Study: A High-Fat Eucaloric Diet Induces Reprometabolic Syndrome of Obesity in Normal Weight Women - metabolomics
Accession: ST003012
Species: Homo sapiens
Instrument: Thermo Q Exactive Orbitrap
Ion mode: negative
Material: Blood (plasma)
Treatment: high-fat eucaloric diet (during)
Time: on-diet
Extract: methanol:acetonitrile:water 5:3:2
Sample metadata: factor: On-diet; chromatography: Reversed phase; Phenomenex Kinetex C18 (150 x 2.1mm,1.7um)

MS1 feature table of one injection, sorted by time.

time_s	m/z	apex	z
124	191.107	1.3e5	-
124	612.331	7.8e4	-
124	120.019	6.0e4	-
124	291.161	7.5e4	-
124	626.347	6.8e4	-
124	437.290	6.5e4	-
124	569.366	1.8e5	-
124	248.960	1.0e5	-
124	451.307	6.3e4	-
124	237.150	5.4e4	-
124	157.900	5.3e4	-
124	319.195	4.9e4	-
124	452.279	3.7e4	-
125	501.111	1.0e5	1
125	299.187	8.3e4	-
125	262.976	5.5e4	-
125	862.555	5.4e4	-
125	185.154	5.1e4	-
125	119.034	3.9e5	-
125	503.109	2.8e5	-
125	285.066	2.6e5	-
125	224.027	2.5e5	-
125	225.025	1.7e5	-
125	155.107	9.8e4	-
125	91.021	8.4e4	-
125	371.226	7.8e4	-
125	116.924	7.7e4	-
125	538.316	5.5e4	-
125	511.129	4.4e4	-
125	297.280	4.2e4	-
125	566.347	3.8e5	1
125	371.139	2.6e5	1
125	431.177	2.2e5	1
125	445.138	2.1e5	-
125	271.192	1.9e5	-
125	583.382	1.9e5	-
125	286.203	1.8e5	-
125	404.256	1.0e5	-
125	226.181	7.4e4	-
125	272.187	7.0e4	-
